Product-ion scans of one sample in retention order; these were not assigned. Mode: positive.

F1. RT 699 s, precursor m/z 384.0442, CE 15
very strong [above 70% of base peak] at m/z 189.0249.
strong [30-70%] at m/z 217.0563 318.0670 174.0145.
medium [10-30%] at m/z 199.0449 243.0351 300.0556 301.0406 225.0248 273.0455 120.0033.
weak [below 10%] at m/z 173.0299 227.0394 239.0400.

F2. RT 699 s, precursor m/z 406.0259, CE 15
very strong [above 70% of base peak] at m/z 340.0494 217.0564.
medium [10-30%] at m/z 245.0508 199.0454 214.0066 341.0512 173.0305 195.9962 174.0139 330.9957 132.0037 305.0873 189.0255 213.0240.

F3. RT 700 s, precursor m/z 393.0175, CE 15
very strong [above 70% of base peak] at m/z 181.0105.
strong [30-70%] at m/z 142.9475 128.9540 256.9808 164.9302 186.9144.
medium [10-30%] at m/z 124.9380 228.9197 296.9518 257.9803 159.0316 291.0698 393.0153.
weak [below 10%] at m/z 121.0649.

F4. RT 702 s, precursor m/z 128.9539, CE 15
very strong [above 70% of base peak] at m/z 128.9545.

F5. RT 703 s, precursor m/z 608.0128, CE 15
very strong [above 70% of base peak] at m/z 374.0230.
strong [30-70%] at m/z 608.0119 493.9826.
medium [10-30%] at m/z 244.8963 128.9546 446.8468 475.9720 375.0244 355.0740 281.0512 355.0659.
weak [below 10%] at m/z 266.9985 392.0323 164.9296.

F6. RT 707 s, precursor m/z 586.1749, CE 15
very strong [above 70% of base peak] at m/z 462.2192 444.2086 542.1859 259.1110.
medium [10-30%] at m/z 332.1575 586.1752 184.0943 185.0988 127.0327 463.2229 445.2101 543.1884 385.1343 464.2188.

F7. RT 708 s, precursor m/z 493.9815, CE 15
very strong [above 70% of base peak] at m/z 374.0236.
medium [10-30%] at m/z 392.0319 375.0220.
weak [below 10%] at m/z 365.1036 244.8936 164.9300 124.9384 142.9492 256.9783 128.9540 475.9671 290.0818 238.9694.

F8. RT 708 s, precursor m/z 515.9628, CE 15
very strong [above 70% of base peak] at m/z 164.9303.
medium [10-30%] at m/z 414.0150 266.8773 186.9103.
weak [below 10%] at m/z 497.9491 370.9590 266.8849 414.9469.

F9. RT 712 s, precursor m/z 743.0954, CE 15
very strong [above 70% of base peak] at m/z 390.8067 528.7775.
strong [30-70%] at m/z 510.7625 288.8582 546.7902 492.7540 408.8189 430.7997.
medium [10-30%] at m/z 510.7771 663.0726 231.0464 546.7734.
weak [below 10%] at m/z 222.9128 708.3843.

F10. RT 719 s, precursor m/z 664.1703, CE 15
very strong [above 70% of base peak] at m/z 437.1518.
strong [30-70%] at m/z 566.1944 293.0987.
medium [10-30%] at m/z 664.1705 438.1547 567.1972 535.1279 231.0438.
weak [below 10%] at m/z 177.0334 439.1493 261.1269 184.0972 259.1111 548.1830.

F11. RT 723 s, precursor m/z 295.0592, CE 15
very strong [above 70% of base peak] at m/z 177.0338 116.0171.
strong [30-70%] at m/z 114.0017 170.0770 131.0467 140.0158 130.0493 186.1051 123.0809 185.0973 128.9999 241.0226.
medium [10-30%] at m/z 162.0201 138.0010.

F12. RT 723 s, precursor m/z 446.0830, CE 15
very strong [above 70% of base peak] at m/z 320.0344 317.0413.
strong [30-70%] at m/z 251.0639 446.0825 279.0602 404.0546 278.0737 296.0853.
medium [10-30%] at m/z 275.0122 112.0514 177.0639 167.0428 362.0449 401.0595.

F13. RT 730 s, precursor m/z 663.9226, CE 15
very strong [above 70% of base peak] at m/z 314.9637.
strong [30-70%] at m/z 450.0176 437.1515 334.0322.
medium [10-30%] at m/z 566.1931 136.0631 330.0602 293.0990 200.9324 266.9430 296.9535 312.0479 198.9770.
weak [below 10%] at m/z 231.0424.

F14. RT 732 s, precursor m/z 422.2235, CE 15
very strong [above 70% of base peak] at m/z 302.1818.
medium [10-30%] at m/z 203.1495 284.1728.
weak [below 10%] at m/z 422.2218 158.0950 116.0700 158.0905 386.2045 260.1716 303.1879 158.1295 303.1795 210.0007 219.0686.

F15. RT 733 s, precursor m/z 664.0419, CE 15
very strong [above 70% of base peak] at m/z 437.1516.
strong [30-70%] at m/z 566.1945 293.0980 314.9640 136.0613.
medium [10-30%] at m/z 438.1535 450.0232 177.0366 439.1574 567.1978 131.0457 184.0977 231.0454 181.0650.

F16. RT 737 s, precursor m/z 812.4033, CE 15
very strong [above 70% of base peak] at m/z 812.4093.
strong [30-70%] at m/z 812.3919.
medium [10-30%] at m/z 129.1036 120.0821 809.6069 110.0715 302.8807 701.6954 551.9646 661.3300 768.0754 723.3863 809.2026 809.3836.

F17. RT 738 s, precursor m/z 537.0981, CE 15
very strong [above 70% of base peak] at m/z 136.0624.
medium [10-30%] at m/z 437.1507.
weak [below 10%] at m/z 261.1262 231.0438 428.0368 293.1024 508.0013 130.0498 177.0338 131.0456 137.0647 293.0960.

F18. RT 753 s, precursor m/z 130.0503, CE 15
very strong [above 70% of base peak] at m/z 116.0341.

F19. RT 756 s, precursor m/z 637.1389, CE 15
very strong [above 70% of base peak] at m/z 508.0963 637.1354.
strong [30-70%] at m/z 507.1005 379.0533 364.0417 637.1484 377.0562 363.0477 378.0586.
medium [10-30%] at m/z 278.0742 362.0447 506.0988 279.0587 251.0640.

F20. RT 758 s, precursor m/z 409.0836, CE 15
very strong [above 70% of base peak] at m/z 231.0437.
strong [30-70%] at m/z 185.0380.
medium [10-30%] at m/z 232.0464 139.0343.
weak [below 10%] at m/z 153.0663 199.0702 109.0758 107.0624.

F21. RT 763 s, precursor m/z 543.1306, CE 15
very strong [above 70% of base peak] at m/z 543.1328.
weak [below 10%] at m/z 226.1202 527.0868 528.3107 520.9214 246.0595 457.0420 127.0855 526.3397 317.0177 211.1073 391.2452 167.8708 255.1427.

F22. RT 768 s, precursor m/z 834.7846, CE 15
very strong [above 70% of base peak] at m/z 356.0721 281.0500 759.3369 283.0480 147.0647 266.9995.
strong [30-70%] at m/z 357.0691 342.0176 221.0795 810.1206 355.0706 783.6689 129.1040 813.7707.

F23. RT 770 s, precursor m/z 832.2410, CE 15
very strong [above 70% of base peak] at m/z 221.0846 355.0726 281.0511.
strong [30-70%] at m/z 267.0015 796.5504 804.6011 341.0236.
medium [10-30%] at m/z 356.0713 794.3017 429.0892 780.1650 823.9207 357.0711 733.8198.

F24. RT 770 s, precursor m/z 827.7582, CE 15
very strong [above 70% of base peak] at m/z 120.0815 814.6715 110.0720 809.6757.
strong [30-70%] at m/z 136.0785 784.8137 818.3835 226.1184 786.1137 818.2706 650.6889 129.1019 767.4516 819.2278.

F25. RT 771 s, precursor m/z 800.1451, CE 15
very strong [above 70% of base peak] at m/z 120.0832 764.9382.
strong [30-70%] at m/z 793.7350 129.1039 780.0001 741.2545 794.3747 790.6849 110.0706 400.7126 725.4813 709.2380 688.3239 796.7495.

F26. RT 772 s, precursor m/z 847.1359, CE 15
very strong [above 70% of base peak] at m/z 279.7624 828.1449 835.2349 120.0825 829.4277 136.0762.
strong [30-70%] at m/z 129.1025 831.1428 826.6102 714.0245 781.5983 801.5432 217.1347 197.1304.

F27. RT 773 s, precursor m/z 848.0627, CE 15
very strong [above 70% of base peak] at m/z 843.3970.
strong [30-70%] at m/z 832.4523 832.4245 841.0795 165.9675 796.3438 840.7834 766.8574 703.4875 157.0096 839.0994 783.6874 843.6023 842.4066.

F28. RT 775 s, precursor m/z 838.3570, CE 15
very strong [above 70% of base peak] at m/z 129.1036.
strong [30-70%] at m/z 801.4257 695.3924 110.0717 120.0809 765.9002 790.6774 826.2269 827.4018 780.1976 686.5985 562.2169 101.0705 694.3591.

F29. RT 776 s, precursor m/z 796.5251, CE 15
very strong [above 70% of base peak] at m/z 136.0772 129.1038 734.0197.
strong [30-70%] at m/z 739.1888 724.6409 120.0791 120.0845 791.2721 127.0851 752.3511 569.9656 777.9186 484.5634 637.3277.

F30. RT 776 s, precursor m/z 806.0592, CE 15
very strong [above 70% of base peak] at m/z 120.0817 136.0767.
strong [30-70%] at m/z 110.0723 129.1032 763.3948 778.2425 197.1313 115.0871 147.0752 783.3568 372.2164 765.9111 381.1035 616.3367.

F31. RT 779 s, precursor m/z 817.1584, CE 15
very strong [above 70% of base peak] at m/z 751.7903 814.2117 120.0840 792.3933 136.0781.
strong [30-70%] at m/z 774.4254 801.7091 796.9222 513.2411 399.0478 809.0602 815.0317 129.1025 704.7784.

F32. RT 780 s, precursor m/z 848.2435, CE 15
very strong [above 70% of base peak] at m/z 810.7419 129.1010.
strong [30-70%] at m/z 822.7379 844.7070 823.1270 844.4359 226.1197 837.1711 713.7816 831.4833 779.9596 110.0715 775.4152 136.0765.

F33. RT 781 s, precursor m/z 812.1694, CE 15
very strong [above 70% of base peak] at m/z 803.5497 669.1924 129.1025 653.8143 637.8273.
strong [30-70%] at m/z 226.1203 110.0720 632.3201 120.0812 761.8654 136.0740 780.2119 686.3656 680.3596.

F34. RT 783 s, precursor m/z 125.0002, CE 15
very strong [above 70% of base peak] at m/z 111.8346.

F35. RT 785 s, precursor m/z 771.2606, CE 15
very strong [above 70% of base peak] at m/z 771.2587.
medium [10-30%] at m/z 550.1703.
weak [below 10%] at m/z 222.0327 753.2595 551.1733 663.2702 550.1864 650.3723 520.6028 447.1558 588.1693 405.0914 184.0787 769.6143.

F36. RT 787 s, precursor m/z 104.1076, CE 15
very strong [above 70% of base peak] at m/z 104.1083 100.1375.
strong [30-70%] at m/z 100.0018.
medium [10-30%] at m/z 101.0812 102.0385.

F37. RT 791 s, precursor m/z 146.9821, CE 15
very strong [above 70% of base peak] at m/z 103.8899 134.1723 138.0870 105.9011 102.9464 140.9948.
strong [30-70%] at m/z 104.1329 117.9831 121.1314 104.0130 131.8975 132.8486 100.9472 129.8448.

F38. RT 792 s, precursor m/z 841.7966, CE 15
very strong [above 70% of base peak] at m/z 147.9302 726.8715 801.1358 780.2122 812.2399 770.6887 778.0017.
strong [30-70%] at m/z 836.3713 115.0870 729.5174 777.1216 805.2711 792.5896 834.1078.

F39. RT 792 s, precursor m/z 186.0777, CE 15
very strong [above 70% of base peak] at m/z 125.0011.
strong [30-70%] at m/z 126.0030.
medium [10-30%] at m/z 140.8160 100.9888 127.0040 105.1099 154.8815 126.0107.
weak [below 10%] at m/z 127.0338 115.0534 121.0295 167.0676 186.0743 127.0087.

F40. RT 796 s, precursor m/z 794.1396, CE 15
very strong [above 70% of base peak] at m/z 763.8990.
strong [30-70%] at m/z 713.1547 754.5102 113.0853 159.0274 778.1868 110.0703 144.8593 128.8740 751.5103 133.0085 146.1617 669.6151 779.0484.

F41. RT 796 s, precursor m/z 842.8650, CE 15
very strong [above 70% of base peak] at m/z 120.0804.
strong [30-70%] at m/z 815.9117 840.1119 838.2924 110.0718 823.9006 501.0968 827.2197 786.7607 129.1015 830.3010 817.9122 713.3277 605.1852.

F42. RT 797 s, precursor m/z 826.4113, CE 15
very strong [above 70% of base peak] at m/z 792.8006 826.4080 806.6447.
strong [30-70%] at m/z 816.1312 758.4489 824.5062 817.6991 730.3999 722.2180 129.0995 798.9457 733.1006 810.5535 574.8599.

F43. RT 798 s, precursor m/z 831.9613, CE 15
very strong [above 70% of base peak] at m/z 221.0854 355.0702 281.0513.
strong [30-70%] at m/z 110.0727 283.0470 356.0705 102.0217.
medium [10-30%] at m/z 207.0350 129.1022 266.9964 282.0542 828.6041 828.1505 819.2997.

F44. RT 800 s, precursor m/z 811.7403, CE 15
very strong [above 70% of base peak] at m/z 811.7486.
strong [30-70%] at m/z 129.1026.
medium [10-30%] at m/z 110.0706 796.7119 768.6818 806.6123 784.1074 782.5129 588.4265 774.3784 805.4395 732.3699 722.0764 101.0714.

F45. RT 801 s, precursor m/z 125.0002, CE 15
very strong [above 70% of base peak] at m/z 124.9950.

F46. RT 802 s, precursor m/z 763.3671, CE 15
very strong [above 70% of base peak] at m/z 129.1031 110.0711.
strong [30-70%] at m/z 120.0793 723.8811 761.3760 755.1541 227.0653 489.7666 737.8740 660.9239 311.2091 757.9786 728.9562 676.8331.

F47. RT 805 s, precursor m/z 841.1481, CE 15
very strong [above 70% of base peak] at m/z 110.0735.
strong [30-70%] at m/z 821.9922 129.1030 839.5815 199.0729 715.3464 662.9845 750.2424 833.0323 136.0788 621.2574 778.3848 823.2208 679.1143.

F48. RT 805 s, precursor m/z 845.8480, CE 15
very strong [above 70% of base peak] at m/z 720.4805 129.1027.
strong [30-70%] at m/z 809.2764 110.0747 844.0514 110.0713 683.1277 829.2823 130.0518 173.1284 827.2210 841.8709 831.0606 810.4043.

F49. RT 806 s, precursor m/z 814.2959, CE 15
very strong [above 70% of base peak] at m/z 129.1040.
strong [30-70%] at m/z 120.0811 110.0712 749.6924 732.3665 800.7209 733.3685 136.0776 771.4804 773.1057 195.0788 768.3640 634.6116 774.7654.

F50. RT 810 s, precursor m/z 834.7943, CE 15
very strong [above 70% of base peak] at m/z 110.0721 355.0681.
strong [30-70%] at m/z 820.4019 147.0653 824.0279 283.0474 129.1031 357.0652 791.4884 266.9985 770.0836 820.7241 224.9829 281.0498.

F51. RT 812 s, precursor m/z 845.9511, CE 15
very strong [above 70% of base peak] at m/z 129.1036 831.0273.
strong [30-70%] at m/z 748.2864 778.7471 809.9086 110.0696 190.8295 684.2606 283.8069 727.2586 812.3793 106.0338 844.1843 827.9105.

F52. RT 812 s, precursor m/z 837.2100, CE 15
very strong [above 70% of base peak] at m/z 110.0721 129.1018 130.0490.
strong [30-70%] at m/z 834.7841 814.2316 774.5898 795.8239 835.0808 835.3803 753.8512 779.8017 195.0885 788.2928 830.5400.

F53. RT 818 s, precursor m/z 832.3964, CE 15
very strong [above 70% of base peak] at m/z 355.0690 281.0509.
strong [30-70%] at m/z 110.0721 221.0831 341.0148 266.9979 825.2538 832.3968 207.0315.
medium [10-30%] at m/z 807.4199 235.1230 147.0666 739.1425 356.0679.

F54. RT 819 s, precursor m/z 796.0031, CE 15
very strong [above 70% of base peak] at m/z 110.0730.
strong [30-70%] at m/z 129.1007 136.0780 129.1063 127.0522 768.5428 753.5870 401.2427 726.0352 749.9501 726.3480 701.7360 681.3873 748.3627.

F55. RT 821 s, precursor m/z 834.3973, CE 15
very strong [above 70% of base peak] at m/z 110.0711.
strong [30-70%] at m/z 799.0695 129.1025 356.0710 821.8875 130.0511 355.0689 341.0189 742.9815 761.1293 795.6045.
medium [10-30%] at m/z 700.3666 823.5876 797.1204.

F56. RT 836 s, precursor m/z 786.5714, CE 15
very strong [above 70% of base peak] at m/z 129.1023 110.0719.
strong [30-70%] at m/z 738.8321 130.0496.
medium [10-30%] at m/z 756.0131 779.6457 184.0722 761.3683 177.0310 715.3554 720.0004 769.7156 760.3389 764.6128.

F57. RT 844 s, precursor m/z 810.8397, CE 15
very strong [above 70% of base peak] at m/z 110.0727.
strong [30-70%] at m/z 129.1039 130.0498.
medium [10-30%] at m/z 779.6149 696.6427 730.9747 656.6964 784.2880 789.9536 753.6924 751.2164 730.3527 147.0754 801.3995.

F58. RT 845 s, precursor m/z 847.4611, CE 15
very strong [above 70% of base peak] at m/z 110.0720 129.1030.
strong [30-70%] at m/z 825.8242 235.1126 130.0492 806.4099 793.8098 227.1034 845.8617 780.6984 803.7962 826.7745 843.1288 842.9107.

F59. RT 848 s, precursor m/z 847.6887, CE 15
very strong [above 70% of base peak] at m/z 110.0715 129.1028 814.1198 844.4633.
strong [30-70%] at m/z 842.3292 724.7001 766.1727 845.9240 807.3895 833.7503 833.9194 411.1176 804.4114 772.5659.

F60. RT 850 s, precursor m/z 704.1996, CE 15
very strong [above 70% of base peak] at m/z 704.2001.
weak [below 10%] at m/z 179.2233 645.1696 129.1058 184.8067 110.0721 239.9858 207.2079 692.7822 258.9319 600.9796 275.9633 645.1511 339.8774.

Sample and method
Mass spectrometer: Waters SYNAPT G2-S
